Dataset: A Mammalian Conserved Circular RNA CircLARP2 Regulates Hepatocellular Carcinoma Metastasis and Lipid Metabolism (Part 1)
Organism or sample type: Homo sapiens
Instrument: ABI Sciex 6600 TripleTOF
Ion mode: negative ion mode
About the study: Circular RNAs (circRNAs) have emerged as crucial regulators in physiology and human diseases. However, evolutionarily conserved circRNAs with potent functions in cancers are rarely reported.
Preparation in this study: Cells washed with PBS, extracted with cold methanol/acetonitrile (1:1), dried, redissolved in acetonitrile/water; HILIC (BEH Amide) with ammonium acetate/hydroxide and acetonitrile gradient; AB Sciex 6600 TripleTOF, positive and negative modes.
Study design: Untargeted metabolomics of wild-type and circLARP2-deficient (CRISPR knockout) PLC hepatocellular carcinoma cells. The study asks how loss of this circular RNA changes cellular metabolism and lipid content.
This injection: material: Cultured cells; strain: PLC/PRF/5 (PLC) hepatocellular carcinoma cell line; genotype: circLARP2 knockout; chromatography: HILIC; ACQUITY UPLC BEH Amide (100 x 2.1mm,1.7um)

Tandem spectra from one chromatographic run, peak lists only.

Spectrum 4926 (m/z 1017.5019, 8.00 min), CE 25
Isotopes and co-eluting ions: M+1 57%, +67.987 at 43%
112.985 100
180.973 28
248.961 24
248.905 11
958.435 10
699.500 9

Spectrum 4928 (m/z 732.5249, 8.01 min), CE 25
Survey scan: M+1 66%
271.229 100
253.218 67
686.524 35
672.514 35
279.234 26
119.034 24
89.024 23
506.459 21
424.110 20
243.197 19
281.249 19
633.245 15

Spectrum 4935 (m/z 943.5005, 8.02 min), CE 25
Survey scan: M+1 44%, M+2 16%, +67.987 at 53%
174.956 100
242.944 13
146.961 8

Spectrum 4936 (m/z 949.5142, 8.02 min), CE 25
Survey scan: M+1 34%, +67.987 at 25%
112.985 100
180.973 9
248.962 6
258.228 3
211.935 3
415.903 3
914.188 3
350.736 2
123.054 2

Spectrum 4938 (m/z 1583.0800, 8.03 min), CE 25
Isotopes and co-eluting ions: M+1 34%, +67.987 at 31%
112.985 100
686.536 15
685.538 11
180.974 9
301.952 6
514.611 5
316.119 5
159.877 5
297.979 5
162.016 4

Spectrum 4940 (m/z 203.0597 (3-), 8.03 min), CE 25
161.013 100
203.060 24
114.938 9
118.966 6
369.935 4
111.776 4
168.161 4
141.946 4
587.769 4
106.591 4
81.008 4
89.311 4
79.957 3

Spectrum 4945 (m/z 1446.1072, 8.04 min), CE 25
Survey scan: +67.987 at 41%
685.532 100
168.043 8
78.958 4
745.521 3
686.540 3

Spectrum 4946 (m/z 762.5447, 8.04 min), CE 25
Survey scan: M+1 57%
685.535 100
301.948 88
227.202 68
327.235 57
762.534 43
702.513 42
168.042 37
86.917 28

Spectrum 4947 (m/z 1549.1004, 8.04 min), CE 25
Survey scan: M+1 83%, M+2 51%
685.532 100
788.529 11
301.948 10
168.043 8
745.508 7
327.234 6
385.996 6
297.896 5
1284.434 5
212.394 5
535.294 5
113.782 5
766.931 5
246.429 5
155.529 5
102.189 5
78.716 5
91.520 4

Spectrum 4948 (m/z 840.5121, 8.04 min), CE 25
112.985 100
304.237 65
449.109 63
553.161 62
282.953 60
343.816 59
111.889 54
123.150 53

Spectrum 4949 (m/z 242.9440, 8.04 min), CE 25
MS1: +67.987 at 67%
174.956 100
146.961 32

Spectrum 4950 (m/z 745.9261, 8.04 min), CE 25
685.532 100
168.043 30
686.536 29
78.958 10
253.218 2

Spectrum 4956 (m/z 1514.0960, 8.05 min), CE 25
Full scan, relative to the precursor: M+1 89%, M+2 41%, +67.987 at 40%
112.985 100
685.533 34
301.906 5
745.516 4
168.042 3
414.837 2
133.698 2
81.344 2

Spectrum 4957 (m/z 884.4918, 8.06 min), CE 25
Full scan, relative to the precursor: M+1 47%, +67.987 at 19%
112.985 100
241.013 12
303.235 9
281.250 8
180.972 6
152.995 5
78.958 5
417.243 4
236.741 3

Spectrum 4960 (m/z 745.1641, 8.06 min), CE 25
685.532 100
168.043 20
78.958 5

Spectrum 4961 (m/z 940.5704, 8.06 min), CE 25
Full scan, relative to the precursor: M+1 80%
940.569 100
102.956 17
401.508 16
112.297 14
339.878 14
93.627 14
86.674 12

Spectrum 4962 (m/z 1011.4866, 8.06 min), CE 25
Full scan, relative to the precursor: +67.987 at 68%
174.956 100
242.944 44
685.534 27
903.739 8
930.630 8
85.899 7
402.123 6
100.889 6

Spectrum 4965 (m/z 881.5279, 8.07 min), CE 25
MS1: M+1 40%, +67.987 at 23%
112.985 100
180.973 12
685.531 10
881.524 3
745.506 2
597.303 2

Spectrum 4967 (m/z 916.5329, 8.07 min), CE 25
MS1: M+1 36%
112.985 100
214.056 26
902.634 8
507.621 8
890.312 8
359.746 7
103.049 7

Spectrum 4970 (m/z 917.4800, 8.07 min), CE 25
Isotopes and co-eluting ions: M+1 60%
112.985 100
290.089 18
917.484 17
87.008 15
890.406 13

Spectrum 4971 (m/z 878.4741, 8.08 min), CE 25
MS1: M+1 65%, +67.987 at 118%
174.956 100
146.961 32
301.901 6
128.085 4
802.602 4
170.016 3
76.048 3
118.966 3
143.836 3

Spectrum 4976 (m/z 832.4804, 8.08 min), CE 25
281.250 100
417.243 49
152.996 47
745.486 34
435.254 21
78.958 21
327.235 15
463.231 11
128.959 6
283.244 6
96.969 4
253.219 4

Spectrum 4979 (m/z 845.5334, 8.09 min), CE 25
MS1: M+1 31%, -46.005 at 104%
845.526 100
307.265 93
327.232 39
241.012 20
253.219 15
279.235 11
293.250 10
283.245 10
785.613 10
724.276 10
152.997 9
126.969 9
480.462 8
686.635 8
498.201 8
377.213 7
158.130 7

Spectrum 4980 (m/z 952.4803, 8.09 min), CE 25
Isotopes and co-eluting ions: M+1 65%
112.985 100
180.973 11
301.904 8
884.555 7
248.961 7
799.942 4
661.014 4
277.116 4
326.047 4
102.070 4
127.049 4

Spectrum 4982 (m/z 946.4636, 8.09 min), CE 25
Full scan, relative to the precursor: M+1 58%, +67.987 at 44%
174.956 100
146.961 12
242.945 6
323.973 3
373.030 3

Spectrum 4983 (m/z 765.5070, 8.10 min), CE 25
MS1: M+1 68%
705.545 100
253.218 58
393.038 43
759.235 42
758.219 37

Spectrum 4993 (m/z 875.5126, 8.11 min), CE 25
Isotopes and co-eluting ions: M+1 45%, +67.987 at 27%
174.956 100
807.507 29
146.961 28
241.012 8
102.956 8
253.220 5
255.235 4
651.068 4
87.034 4
253.836 4
101.979 4
118.966 3
222.947 3

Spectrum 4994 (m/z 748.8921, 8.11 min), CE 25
253.218 100
227.202 60
688.495 34
689.499 11
254.222 9
228.206 5
452.281 5
168.042 3

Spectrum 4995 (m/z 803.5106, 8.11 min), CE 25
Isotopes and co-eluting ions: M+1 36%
102.956 100
151.134 25
681.281 23
322.894 22
648.991 22
314.772 21

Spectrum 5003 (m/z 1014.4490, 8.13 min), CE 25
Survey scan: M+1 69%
174.956 100
242.945 31
146.962 6
553.492 5
150.943 4

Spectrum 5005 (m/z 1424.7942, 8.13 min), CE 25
277.765 100
206.824 98
192.124 91
330.351 91
167.166 86
83.101 84

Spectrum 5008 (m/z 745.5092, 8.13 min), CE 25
685.532 100
168.043 20
78.958 6
281.249 5
253.218 3
745.507 3

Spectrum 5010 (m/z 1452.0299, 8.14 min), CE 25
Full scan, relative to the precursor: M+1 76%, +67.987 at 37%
253.218 100
688.496 88
227.202 58
168.043 6
301.949 5
748.509 5
452.281 4
686.527 4
443.970 4
281.246 3
316.170 3
225.755 3
1212.053 3
478.297 3
578.084 3
476.196 3

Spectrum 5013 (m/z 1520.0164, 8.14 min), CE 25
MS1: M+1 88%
112.985 100
253.218 12
215.692 8
688.496 7
227.202 6
180.400 5
637.362 5
1411.601 5
773.029 5
83.608 5
641.795 5
155.297 5
771.393 5
646.775 5
200.203 4
498.727 4
705.358 4
136.839 4

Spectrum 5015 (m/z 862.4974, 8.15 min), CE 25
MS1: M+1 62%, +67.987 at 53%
158.978 100
130.983 47
115.921 23
357.321 13
254.024 13
75.971 12

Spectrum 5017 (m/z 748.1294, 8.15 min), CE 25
253.218 100
227.202 60
688.496 42
452.282 4
168.043 3
225.186 2
478.297 2

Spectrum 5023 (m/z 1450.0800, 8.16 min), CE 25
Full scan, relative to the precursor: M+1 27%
686.536 100
685.533 95
168.043 20
253.218 14
78.958 12
480.248 10
137.060 9
315.300 9

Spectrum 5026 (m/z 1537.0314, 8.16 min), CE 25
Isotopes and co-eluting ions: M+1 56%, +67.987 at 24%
833.522 100
281.250 33
417.244 24
253.219 22
241.014 22
78.958 16
152.995 15
547.079 7
440.157 7
1120.883 7
751.010 7
767.742 7
98.898 6
373.154 6
168.573 6
335.671 6
363.655 6
387.941 6
212.783 6
98.906 6
234.243 6

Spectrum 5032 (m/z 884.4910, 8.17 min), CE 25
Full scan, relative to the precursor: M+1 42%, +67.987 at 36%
112.985 100
241.013 28
281.250 17
303.233 16
304.238 12
282.252 10
152.996 10
180.973 9
418.247 7
223.002 5
580.300 5
78.958 5
417.241 4
279.232 4
579.297 4
301.950 4
242.017 3
297.037 3
464.448 2
743.796 2
433.810 2
96.969 2

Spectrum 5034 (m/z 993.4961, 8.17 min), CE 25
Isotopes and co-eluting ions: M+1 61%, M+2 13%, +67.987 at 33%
857.522 100
303.235 25
241.012 21
255.235 19
391.229 11
553.282 11
301.900 9
152.996 5
78.958 5
466.427 4
834.594 4
259.242 4
494.831 4
315.050 4

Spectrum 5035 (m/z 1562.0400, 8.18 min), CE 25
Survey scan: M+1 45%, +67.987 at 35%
858.524 100
857.521 72
241.012 27
255.234 25
303.235 24
391.225 10
256.237 8
152.995 7
392.230 7
481.883 7
78.958 6
414.337 6
553.283 6
92.103 6
347.641 5
129.124 5

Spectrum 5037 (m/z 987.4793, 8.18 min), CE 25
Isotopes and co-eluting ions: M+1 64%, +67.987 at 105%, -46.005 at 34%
417.013 100
399.002 27
655.245 23
236.950 19
371.008 15
703.244 14
657.240 9
342.977 7
254.960 7
609.244 7
839.023 6
562.786 6
423.160 5
133.975 5

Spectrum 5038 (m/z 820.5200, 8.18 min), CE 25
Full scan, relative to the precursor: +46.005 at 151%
255.234 100
152.996 41
719.465 39
391.226 37
281.250 35
78.958 22
760.551 22
297.245 20
409.237 20
282.253 17
398.703 14
820.531 14
599.877 12
697.165 12
327.234 11
192.030 11
283.889 11

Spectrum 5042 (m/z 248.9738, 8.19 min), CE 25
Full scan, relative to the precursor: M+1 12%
248.974 100
112.985 15
180.911 1

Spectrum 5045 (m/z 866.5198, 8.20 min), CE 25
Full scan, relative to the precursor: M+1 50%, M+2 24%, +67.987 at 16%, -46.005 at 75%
112.985 100
739.653 7
77.927 6
400.104 6
118.914 6
142.919 5

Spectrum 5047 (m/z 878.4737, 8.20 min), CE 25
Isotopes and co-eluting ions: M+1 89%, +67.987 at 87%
174.956 100
146.961 31
401.897 6
243.134 5
103.870 5
523.028 5
492.722 5
76.915 5
118.966 5
275.790 4

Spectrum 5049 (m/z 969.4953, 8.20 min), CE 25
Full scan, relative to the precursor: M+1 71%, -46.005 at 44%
833.522 100
241.012 26
281.250 14
253.218 13
857.535 12
417.243 11
918.476 10
704.970 10
729.322 9
290.928 9
139.113 9
840.490 9
198.989 8
154.803 8

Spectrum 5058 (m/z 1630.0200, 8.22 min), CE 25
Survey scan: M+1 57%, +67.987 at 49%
857.518 100
858.531 97
255.235 31
1214.252 29
303.235 26
419.521 25
183.645 25
718.829 24
112.289 23
274.570 22
124.767 21
240.553 20
153.245 20
123.188 18

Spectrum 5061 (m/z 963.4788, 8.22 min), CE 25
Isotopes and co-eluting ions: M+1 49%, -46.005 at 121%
417.012 100
399.002 36
522.453 21
681.254 20
959.480 19
418.112 17
653.241 17
217.918 16

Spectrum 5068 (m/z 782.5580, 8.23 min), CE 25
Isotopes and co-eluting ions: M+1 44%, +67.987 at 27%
255.234 100
722.537 45
227.202 6
484.306 5
253.219 5
466.296 2
695.475 2

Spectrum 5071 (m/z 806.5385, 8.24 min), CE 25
255.234 100
391.228 57
152.995 45
719.469 33
327.234 29
409.237 23
102.956 20
78.958 18
283.245 10
301.218 7
463.228 6
293.018 5
755.120 5
420.248 5
270.888 4
96.968 4

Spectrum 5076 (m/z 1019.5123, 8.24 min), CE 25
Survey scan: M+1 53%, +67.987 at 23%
883.537 100
241.013 24
303.235 24
281.249 20
579.295 9
152.996 7
417.244 7
301.906 7
619.278 6
421.479 6
223.001 5
293.972 5
78.957 5
379.430 4
251.180 4

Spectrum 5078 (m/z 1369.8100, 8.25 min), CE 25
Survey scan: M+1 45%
290.090 100
87.008 57
1155.321 41
1369.804 40
487.974 38
1050.177 31
428.327 29
173.040 27

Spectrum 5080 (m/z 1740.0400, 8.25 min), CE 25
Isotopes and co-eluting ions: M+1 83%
883.536 100
833.515 84
241.013 75
580.697 56
1031.795 56
281.252 51
888.089 50
811.026 47
303.233 47
424.647 47
85.370 46
79.078 40

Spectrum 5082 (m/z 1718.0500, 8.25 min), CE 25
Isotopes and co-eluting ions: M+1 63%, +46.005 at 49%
883.532 100
833.518 81
281.250 49
241.013 41
213.588 34
884.539 29
303.233 25
417.246 23
301.907 19
253.219 18
291.881 16
737.231 16
134.273 14
304.235 13
133.813 13
140.184 13
236.808 12
277.147 12

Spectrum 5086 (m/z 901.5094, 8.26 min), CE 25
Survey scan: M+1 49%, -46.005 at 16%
833.524 100
241.012 26
281.249 24
253.218 17
417.244 16
301.903 11
579.297 9
643.741 5
840.362 5
270.983 5
102.956 4
85.976 4

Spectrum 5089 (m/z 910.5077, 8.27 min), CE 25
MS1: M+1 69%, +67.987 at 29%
112.985 100
180.973 9
241.013 7
281.248 6
858.381 4
172.102 3
540.499 3

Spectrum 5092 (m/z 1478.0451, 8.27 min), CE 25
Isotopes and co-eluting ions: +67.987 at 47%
253.218 100
688.494 37
227.203 25
714.507 25
810.179 6
784.404 6
1369.553 6
320.243 6
418.845 5
1268.296 5
789.375 5
396.743 5
342.834 5
557.227 5
164.879 5

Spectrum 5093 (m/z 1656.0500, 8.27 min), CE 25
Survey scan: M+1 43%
883.538 100
884.541 79
241.012 41
301.900 41
281.251 32
303.234 22
857.514 17
858.532 16
78.958 15
125.796 15
425.531 14
360.973 14
422.843 14
158.906 14
234.329 13
163.060 12

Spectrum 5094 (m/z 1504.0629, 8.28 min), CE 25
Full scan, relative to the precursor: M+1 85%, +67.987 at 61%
253.218 100
714.513 58
715.508 6
720.017 4
634.429 4
631.538 4
85.508 4
366.199 3
301.901 3
107.695 3
112.489 3
301.873 3
